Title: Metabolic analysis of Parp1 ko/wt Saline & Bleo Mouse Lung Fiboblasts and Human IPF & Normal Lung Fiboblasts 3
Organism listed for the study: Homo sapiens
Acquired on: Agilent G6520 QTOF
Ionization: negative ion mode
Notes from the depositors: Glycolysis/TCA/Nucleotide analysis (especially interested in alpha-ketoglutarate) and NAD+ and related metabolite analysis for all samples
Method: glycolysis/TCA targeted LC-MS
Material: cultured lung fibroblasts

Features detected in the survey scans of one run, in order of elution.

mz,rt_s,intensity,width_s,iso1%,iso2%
236.981,1160,5.9e2,8,-,-
411.071,1160,5.2e2,8,-,-
425.093,1161,7.7e2,17,-,-
405.021,1161,5.9e2,16,-,-
642.001,1162,1.2e3,16,37,-
177.037,1162,6.5e2,9,-,-
152.935,1162,6.2e2,44,-,-
130.089,1162,5.8e2,8,-,-
623.023,1162,5.2e2,10,-,-
73.029,1163,1.0e3,21,-,-
408.011,1163,8.6e2,16,-,-
426.026,1163,7.3e2,9,-,-
259.022,1163,7.1e2,22,-,-
484.963,1164,1.2e3,15,-,-
289.026,1164,5.7e2,5,-,-
820.040,1165,1.1e3,17,45,-
398.995,1165,8.7e2,8,-,-
130.024,1165,5.9e2,5,-,-
972.035,1166,6.9e2,7,-,-
129.091,1167,7.4e2,14,-,-
272.960,1167,4.9e2,4,-,-
119.136,1168,1.2e3,14,-,-
940.001,1168,5.1e2,69,-,-
285.096,1169,8.5e2,8,-,-
171.136,1169,8.0e2,42,-,-
827.985,1170,1.2e3,247,-,-
952.017,1170,1.0e3,18,-,-
222.938,1170,6.5e2,10,-,-
1034.988,1170,5.0e2,34,-,-
462.980,1171,1.0e3,20,-,-
227.201,1171,6.9e2,15,-,-
951.041,1172,1.1e3,16,-,-
241.219,1172,5.8e2,17,-,-
785.155,1172,5.1e2,6,-,-
400.967,1173,1.1e3,8,-,-
383.031,1173,8.7e2,17,-,-
479.061,1173,4.9e2,10,-,-
1136.030,1174,9.6e2,10,-,-
258.915,1174,6.2e2,14,-,-
400.959,1175,1.0e3,13,-,-
414.943,1175,8.2e2,8,-,-
600.933,1176,9.2e2,14,-,-
548.039,1176,7.0e2,16,-,-
484.958,1176,5.3e2,11,-,-
1080.007,1177,6.9e2,81,-,-
299.002,1178,8.7e2,22,-,-
602.894,1178,6.9e2,10,-,-
456.939,1179,1.3e3,10,-,-
227.940,1179,1.3e3,10,-,-
408.929,1179,8.1e2,18,-,-
287.963,1180,9.7e2,15,-,-
143.106,1180,9.0e2,29,-,-
314.957,1180,7.6e2,13,-,-
1063.022,1180,7.5e2,48,-,-
285.101,1180,7.3e2,9,-,-
362.894,1180,5.6e2,12,-,-
514.855,1181,5.0e2,16,-,-
982.303,1182,8.1e2,7,-,-
222.937,1182,8.0e2,10,-,-
442.874,1182,6.3e2,7,-,-
373.981,1182,5.4e2,7,-,-
228.941,1183,1.1e3,10,-,-
304.919,1183,1.0e3,19,-,-
171.103,1184,8.0e2,23,-,-
311.021,1184,5.4e2,14,-,-
365.934,1185,8.6e2,11,-,-
171.133,1185,6.4e2,7,-,-
287.958,1186,1.1e3,8,-,-
194.904,1186,9.1e2,13,-,-
196.975,1186,8.7e2,11,-,-
764.049,1186,7.3e2,21,-,-
229.007,1186,6.1e2,9,-,-
208.068,1186,6.1e2,10,-,-
289.961,1186,5.5e2,11,-,-
235.178,1186,4.8e2,14,-,-
232.932,1187,1.2e3,5,-,-
444.917,1187,1.0e3,6,-,-
178.883,1188,6.6e2,26,-,-
296.946,1188,5.7e2,10,-,-
299.005,1189,5.1e2,34,-,-
358.902,1190,1.2e3,23,-,-
374.950,1190,1.2e3,16,-,-
301.014,1190,1.0e3,4,-,-
176.043,1190,8.3e2,12,-,-
116.970,1190,8.1e2,23,-,-
284.267,1190,8.1e2,119,-,-
281.248,1190,6.5e2,19,-,-
1034.987,1190,5.5e2,20,-,-
396.921,1191,9.0e2,19,-,-
138.978,1191,6.8e2,22,-,-
270.947,1191,6.6e2,30,-,-
378.913,1192,9.2e2,17,-,-
487.287,1192,7.9e2,44,-,-
257.926,1193,6.0e2,8,-,-
983.262,1193,5.7e2,10,-,-
229.014,1194,5.3e2,8,-,-
525.019,1194,4.9e2,15,-,-
278.935,1195,1.0e3,20,-,-
361.037,1195,6.7e2,14,-,-
348.924,1196,8.9e2,26,-,-
978.977,1196,7.7e2,147,-,-
264.949,1196,6.2e2,10,-,-
489.288,1196,5.1e2,8,-,-
335.122,1196,5.1e2,9,-,-
511.009,1197,5.4e2,13,-,-
525.026,1197,5.1e2,19,-,-
377.916,1198,1.3e3,17,-,-
188.956,1198,1.3e3,12,-,-
330.917,1198,9.9e2,20,-,-
193.051,1198,5.6e2,5,-,-
168.981,1199,7.4e2,9,-,-
116.971,1199,5.5e2,7,-,-
375.048,1199,5.0e2,15,-,-
856.988,1200,7.2e2,12,-,-
227.942,1201,1.2e3,22,-,-
615.983,1202,1.2e3,11,-,-
281.247,1202,5.5e2,16,-,-
208.072,1202,5.4e2,29,-,-
249.027,1203,6.5e2,9,-,-
449.002,1204,1.2e3,8,-,-
336.900,1205,1.2e3,16,-,-
285.100,1205,8.6e2,40,-,-
171.136,1205,7.7e2,15,-,-
312.910,1205,6.5e2,4,-,-
402.908,1205,5.0e2,9,-,-
361.031,1206,6.8e2,10,-,-
633.994,1206,5.9e2,12,-,-
292.889,1207,7.1e2,5,-,-
227.199,1207,6.2e2,7,-,-
241.217,1207,6.0e2,13,-,-
489.279,1207,4.9e2,10,-,-
525.979,1208,8.2e2,19,-,-
138.928,1208,7.4e2,10,-,-
129.091,1208,6.0e2,6,-,-
877.005,1209,6.2e2,17,-,-
897.014,1209,5.8e2,13,-,-
868.049,1209,5.4e2,10,-,-
408.008,1210,1.1e3,19,-,-
129.019,1210,8.8e2,10,-,-
193.043,1210,5.8e2,11,-,-
709.943,1210,5.1e2,95,-,-
603.958,1210,5.0e2,15,-,-
463.019,1210,4.9e2,11,-,-
312.908,1211,6.9e2,5,-,-
463.973,1212,1.0e3,18,-,-
529.995,1212,8.0e2,6,-,-
607.969,1212,5.5e2,17,-,-
314.903,1212,5.1e2,6,-,-
340.939,1213,9.0e2,12,-,-
982.396,1213,6.4e2,5,-,-
288.955,1214,8.7e2,21,-,-
444.913,1214,7.5e2,16,-,-
378.990,1215,9.2e2,18,-,-
117.013,1215,7.4e2,9,-,-
304.918,1215,5.6e2,14,-,-
116.966,1216,1.1e3,20,-,-
111.007,1216,6.6e2,6,-,-
301.012,1217,8.6e2,32,-,-
195.906,1217,6.3e2,11,-,-
227.204,1217,4.9e2,9,-,-
115.075,1218,8.3e2,39,-,-
418.918,1218,7.8e2,10,-,-
371.971,1218,6.4e2,37,-,-
1008.006,1219,6.2e2,18,-,-
418.912,1219,6.0e2,15,-,-
440.871,1219,5.5e2,7,-,-
311.910,1219,5.1e2,11,-,-
257.923,1220,1.0e3,18,-,-
261.060,1220,8.5e2,10,-,-
373.968,1220,6.1e2,10,-,-
276.930,1220,4.9e2,6,-,-
487.285,1221,1.1e3,35,-,-
478.880,1221,5.7e2,21,-,-
281.245,1221,5.2e2,29,-,-
503.273,1221,5.2e2,13,-,-
235.179,1221,5.1e2,24,-,-
362.048,1222,1.2e3,54,-,-
332.916,1222,8.3e2,6,-,-
249.033,1222,8.1e2,38,-,-
287.913,1223,6.8e2,20,-,-
227.200,1223,5.8e2,20,-,-
728.994,1223,5.3e2,47,-,-
129.092,1223,4.8e2,13,-,-
299.003,1224,8.6e2,18,-,-
171.101,1224,8.3e2,9,-,-
196.902,1224,5.6e2,29,-,-
323.931,1224,5.3e2,28,-,-
310.904,1224,4.8e2,14,-,-
116.969,1225,8.1e2,12,-,-
176.044,1225,6.6e2,19,-,-
338.897,1225,5.1e2,11,-,-
909.054,1226,5.3e2,119,-,-
275.017,1227,1.3e3,15,-,-
257.925,1227,9.4e2,27,-,-
176.983,1227,7.0e2,41,-,-
171.136,1228,7.9e2,21,-,-
133.008,1228,5.4e2,9,-,-
233.922,1229,8.3e2,34,-,-
337.897,1229,5.7e2,42,-,-
378.988,1230,1.1e3,22,-,-
209.934,1230,7.7e2,24,-,-
177.035,1230,5.6e2,11,-,-
136.890,1232,5.7e2,9,-,-
418.919,1233,1.0e3,24,-,-
743.061,1233,6.7e2,24,-,-
116.967,1234,8.5e2,17,-,-
743.053,1234,7.5e2,9,-,-
1080.016,1234,6.2e2,13,-,-
373.972,1235,5.3e2,14,-,-
397.537,1235,4.9e2,7,-,-
259.019,1236,9.3e2,40,-,-
259.921,1236,7.4e2,31,-,-
1007.990,1236,6.4e2,46,-,-
143.107,1236,6.4e2,27,-,-
241.215,1236,5.8e2,30,-,-
299.004,1236,5.6e2,24,-,-
96.969,1237,1.1e3,23,-,-
168.990,1237,5.1e2,9,-,-
729.000,1237,4.8e2,16,-,-
856.980,1238,7.9e2,114,-,-
285.098,1238,7.3e2,38,-,-
138.981,1238,6.5e2,15,-,-
272.882,1239,1.3e3,36,-,-
195.903,1239,8.4e2,23,-,-
424.949,1239,7.0e2,8,-,-
400.920,1239,6.4e2,7,-,-
700.963,1239,5.5e2,14,-,-
129.090,1239,5.2e2,33,-,-
119.135,1240,1.1e3,39,-,-
304.917,1240,9.7e2,21,-,-
536.896,1240,8.1e2,11,-,-
193.048,1240,6.0e2,14,-,-
152.936,1240,5.9e2,28,-,-
335.902,1240,5.9e2,24,-,-
341.944,1240,5.5e2,8,-,-
503.991,1240,5.2e2,16,-,-
989.003,1240,5.1e2,6,-,-
440.901,1240,4.9e2,10,-,-
241.011,1241,8.9e2,17,-,-
450.944,1241,5.0e2,11,-,-
288.908,1242,7.9e2,20,-,-
314.908,1242,6.9e2,6,-,-
438.947,1242,6.8e2,16,-,-
502.929,1242,6.4e2,13,-,-
376.941,1242,5.3e2,17,-,-
209.933,1242,4.8e2,10,-,-
558.061,1243,7.4e2,46,-,-
148.964,1243,6.7e2,14,-,-
424.953,1243,5.9e2,10,-,-
620.014,1244,5.5e2,16,-,-
984.005,1245,1.2e3,8,-,-
396.863,1245,1.1e3,37,-,-
581.958,1246,7.5e2,32,-,-
882.021,1246,7.1e2,44,-,-
1177.236,1246,5.8e2,50,-,-
227.202,1246,5.1e2,8,-,-
276.934,1246,4.8e2,8,-,-
292.890,1247,1.1e3,35,-,-
261.058,1248,8.1e2,39,-,-
851.108,1249,1.2e3,6,-,-
812.111,1249,1.0e3,6,-,-
208.068,1249,6.6e2,9,-,-
693.964,1249,5.6e2,23,-,-
782.010,1250,6.2e2,15,-,-
491.041,1251,5.0e2,16,-,-
275.015,1252,1.2e3,27,-,-
461.052,1252,1.1e3,22,-,-
520.519,1252,6.7e2,12,-,-
521.006,1252,5.2e2,11,-,-
512.013,1253,1.0e3,22,87,-
399.099,1253,8.9e2,10,-,-
816.112,1253,6.1e2,6,-,-
674.063,1253,5.5e2,19,-,-
930.047,1253,4.9e2,16,-,-
994.025,1253,4.8e2,18,-,-
799.086,1254,1.1e3,6,-,-
652.045,1254,8.7e2,16,-,-
135.048,1254,8.4e2,21,-,-
481.527,1254,8.0e2,15,-,-
116.969,1254,7.2e2,5,-,-
442.198,1254,6.4e2,11,-,-
529.522,1254,6.3e2,11,-,-
541.498,1254,5.8e2,18,-,-
396.051,1254,5.0e2,9,-,-
434.537,1255,1.1e3,22,-,-
344.031,1255,7.9e2,10,-,-
152.933,1255,7.4e2,12,-,-
909.048,1256,5.9e2,18,-,-
503.000,1256,5.4e2,18,-,-
741.090,1257,6.5e2,14,-,-
208.070,1257,6.1e2,16,-,-
158.924,1258,9.1e2,17,-,-
346.056,1258,9.1e2,18,-,-
299.000,1258,6.2e2,23,-,-
379.531,1258,5.2e2,8,-,-
958.328,1258,4.9e2,10,-,-
755.982,1259,1.2e3,210,-,-
814.089,1259,1.2e3,20,41,-
846.068,1259,1.1e3,24,35,33
143.105,1259,9.0e2,24,-,-
171.137,1259,7.4e2,14,-,-
890.065,1259,7.0e2,21,-,-
487.289,1259,6.6e2,10,-,-
407.549,1260,1.2e3,17,-,-
834.064,1260,1.2e3,17,-,-
346.051,1260,9.4e2,7,-,-
502.509,1260,8.6e2,19,-,-
415.544,1260,7.5e2,24,-,-
996.286,1260,7.5e2,8,-,-
665.041,1260,4.9e2,8,-,-
490.534,1261,1.1e3,22,-,-
210.998,1261,9.7e2,22,-,-
762.089,1261,9.0e2,22,-,-
912.056,1261,5.5e2,7,-,-
550.500,1261,5.4e2,12,-,-
911.049,1261,5.2e2,16,-,-
1187.110,1261,5.0e2,12,-,-
485.525,1261,5.0e2,14,-,-
272.885,1261,4.9e2,5,-,-
399.094,1262,1.2e3,23,-,-
378.525,1262,9.8e2,15,-,-
819.091,1262,7.0e2,13,-,-
816.097,1262,6.1e2,17,-,-
463.520,1262,5.0e2,14,-,-
894.072,1262,4.9e2,15,-,-
800.075,1263,9.8e2,22,-,-
520.524,1263,8.9e2,12,-,-
818.068,1263,8.1e2,19,-,-
820.076,1263,7.6e2,16,-,-
176.982,1263,7.1e2,16,-,-
641.050,1263,5.5e2,17,-,-
529.524,1263,5.5e2,10,-,-
166.974,1264,8.6e2,12,-,-
784.078,1264,7.6e2,15,-,-
134.893,1264,6.4e2,19,-,-
285.098,1265,8.6e2,14,-,-
521.012,1265,5.9e2,11,-,-
399.532,1265,5.5e2,12,-,-
378.530,1266,1.1e3,6,-,-
304.916,1267,7.1e2,15,-,-
444.914,1268,7.6e2,24,-,-
299.005,1268,5.6e2,13,-,-
440.929,1268,5.3e2,10,-,-
982.313,1269,7.5e2,10,-,-
558.065,1269,7.0e2,18,-,-
418.917,1269,6.1e2,37,-,-
393.541,1270,7.7e2,23,-,-
129.092,1270,5.9e2,19,-,-
433.292,1270,5.2e2,34,-,-
176.044,1271,7.8e2,14,-,-
581.963,1271,6.8e2,28,-,-
337.895,1271,6.5e2,6,-,-
490.526,1271,6.1e2,5,-,-
1034.997,1271,5.1e2,18,-,-
229.011,1272,9.8e2,31,-,-
1008.000,1272,7.8e2,91,-,-
304.005,1272,6.9e2,9,-,-
331.917,1272,5.5e2,11,-,-
522.892,1272,5.0e2,11,-,-
294.991,1273,8.8e2,32,-,-
156.942,1273,8.1e2,14,-,-
412.532,1273,6.9e2,19,-,-
609.029,1274,1.1e3,24,-,-
275.018,1274,7.7e2,12,-,-
383.546,1275,1.2e3,18,-,-
788.075,1275,1.0e3,23,-,-
786.038,1275,6.7e2,26,-,-
397.867,1275,5.5e2,4,-,-
857.974,1276,1.2e3,327,-,-
121.030,1276,7.6e2,19,-,-
1005.968,1276,6.9e2,9,-,-
786.030,1276,6.4e2,8,-,-
117.018,1276,5.1e2,4,-,-
414.876,1276,4.8e2,10,-,-
155.945,1277,9.2e2,41,-,-
249.033,1277,8.0e2,16,-,-
475.842,1277,5.5e2,9,-,-
272.884,1278,1.1e3,20,-,-
304.010,1278,7.6e2,13,-,-
193.053,1279,5.8e2,30,-,-
639.027,1279,5.6e2,18,-,-
248.973,1280,1.1e3,12,-,-
335.900,1281,9.5e2,17,-,-
192.023,1281,5.5e2,27,-,-
166.974,1282,8.1e2,7,-,-
116.970,1282,7.2e2,11,-,-
332.915,1283,9.0e2,26,-,-
259.020,1283,6.4e2,10,-,-
171.137,1284,6.6e2,32,-,-
313.908,1284,5.9e2,16,-,-
364.886,1284,5.7e2,14,-,-
433.295,1285,5.4e2,16,-,-
388.044,1285,4.8e2,10,-,-
487.285,1286,9.1e2,85,-,-
503.270,1286,5.9e2,10,-,-
395.870,1286,5.1e2,20,-,-
198.997,1286,5.0e2,13,-,-
195.905,1287,6.3e2,56,-,-
489.280,1287,6.3e2,38,-,-
329.921,1287,6.2e2,32,-,-
